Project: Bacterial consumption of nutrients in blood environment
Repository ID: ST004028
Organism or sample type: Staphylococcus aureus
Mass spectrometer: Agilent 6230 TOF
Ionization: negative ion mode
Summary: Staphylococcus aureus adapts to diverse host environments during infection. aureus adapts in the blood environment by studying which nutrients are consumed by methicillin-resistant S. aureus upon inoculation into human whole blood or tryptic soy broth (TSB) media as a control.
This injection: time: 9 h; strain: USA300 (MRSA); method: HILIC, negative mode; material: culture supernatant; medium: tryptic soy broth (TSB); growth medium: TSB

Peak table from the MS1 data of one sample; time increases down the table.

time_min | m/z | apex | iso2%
11.76 | 279.128 | 1.0e4 | -
11.76 | 317.179 | 9.6e3 | -
11.76 | 455.229 | 8.5e3 | -
11.76 | 279.068 | 8.2e3 | -
11.76 | 411.056 | 8.0e3 | -
11.76 | 274.092 | 7.8e3 | -
11.76 | 409.199 | 6.0e3 | -
11.76 | 601.314 | 5.9e3 | -
11.76 | 610.311 | 5.4e3 | -
11.78 | 490.244 | 2.0e4 | -
11.78 | 600.320 | 1.5e4 | -
11.78 | 447.227 | 1.0e4 | -
11.78 | 666.293 | 8.4e3 | -
11.78 | 499.287 | 5.3e3 | -
11.80 | 855.493 | 3.3e4 | 17
11.80 | 270.103 | 3.0e4 | -
11.80 | 112.039 | 2.5e4 | -
11.80 | 470.225 | 2.1e4 | -
11.80 | 394.184 | 1.3e4 | -
11.80 | 575.309 | 8.2e3 | -
11.80 | 691.379 | 7.9e3 | -
11.80 | 291.087 | 6.5e3 | -
11.80 | 135.028 | 6.4e3 | -
11.80 | 355.150 | 6.1e3 | -
11.80 | 300.114 | 6.0e3 | -
11.80 | 589.319 | 5.7e3 | -
11.80 | 426.192 | 5.7e3 | -
11.80 | 287.170 | 5.4e3 | -
11.81 | 580.203 | 3.7e4 | 9
11.81 | 346.124 | 3.4e4 | -
11.81 | 502.190 | 2.3e4 | -
11.81 | 323.146 | 1.1e4 | -
11.81 | 504.191 | 1.0e4 | -
11.81 | 342.140 | 7.8e3 | -
11.81 | 570.176 | 6.3e3 | -
11.81 | 532.256 | 5.6e3 | -
11.81 | 529.216 | 5.5e3 | -
11.81 | 677.360 | 5.2e3 | -
11.83 | 682.326 | 4.2e4 | 22
11.83 | 512.218 | 2.0e4 | 23
11.83 | 507.233 | 1.5e4 | -
11.83 | 1042.503 | 1.3e4 | -
11.83 | 889.463 | 1.1e4 | -
11.83 | 63.982 | 7.8e3 | -
11.83 | 911.444 | 6.2e3 | -
11.85 | 531.260 | 1.8e4 | -
11.85 | 370.140 | 1.8e4 | -
11.85 | 749.295 | 1.5e4 | -
11.85 | 701.332 | 1.1e4 | -
11.85 | 240.092 | 1.0e4 | -
11.85 | 410.196 | 8.5e3 | -
11.85 | 752.383 | 8.1e3 | -
11.85 | 542.210 | 7.7e3 | -
11.85 | 1064.485 | 7.6e3 | -
11.85 | 282.959 | 5.9e3 | -
11.85 | 428.227 | 5.8e3 | -
11.85 | 362.060 | 5.4e3 | -
11.86 | 370.088 | 3.3e4 | -
11.86 | 383.166 | 1.4e4 | -
11.86 | 424.197 | 1.3e4 | -
11.86 | 355.085 | 1.1e4 | -
11.86 | 354.062 | 1.1e4 | -
11.86 | 438.075 | 8.9e3 | -
11.86 | 464.200 | 7.5e3 | -
11.86 | 771.280 | 7.1e3 | -
11.86 | 716.323 | 6.1e3 | -
11.86 | 567.234 | 5.6e3 | -
11.88 | 339.137 | 1.6e4 | -
11.88 | 360.059 | 1.6e4 | -
11.88 | 494.196 | 1.5e4 | -
11.88 | 316.112 | 1.4e4 | -
11.88 | 428.046 | 7.5e3 | -
11.88 | 464.204 | 6.9e3 | -
11.88 | 399.168 | 6.8e3 | -
11.88 | 629.262 | 6.2e3 | -
11.88 | 850.342 | 5.8e3 | -
11.88 | 616.296 | 5.7e3 | -
11.88 | 426.187 | 5.5e3 | -
11.90 | 134.889 | 2.9e4 | -
11.90 | 202.118 | 1.7e4 | -
11.90 | 136.886 | 1.3e4 | -
11.90 | 407.173 | 6.6e3 | -
11.91 | 144.922 | 3.9e4 | -
11.91 | 378.186 | 6.7e3 | -
11.91 | 351.082 | 6.1e3 | -
11.91 | 251.108 | 5.6e3 | -
11.93 | 228.058 | 9.2e3 | -
11.93 | 369.150 | 8.8e3 | -
11.95 | 318.096 | 4.4e4 | 36
11.95 | 520.218 | 1.1e4 | -
11.95 | 90.137 | 8.5e3 | -
11.95 | 677.274 | 5.6e3 | -
11.96 | 248.849 | 1.1e4 | -
11.96 | 396.114 | 9.5e3 | -
11.96 | 250.846 | 7.2e3 | -
11.96 | 403.199 | 7.1e3 | -
11.98 | 180.861 | 2.2e4 | -
11.98 | 178.862 | 2.0e4 | -
11.98 | 246.851 | 9.1e3 | -
11.98 | 148.949 | 6.6e3 | -
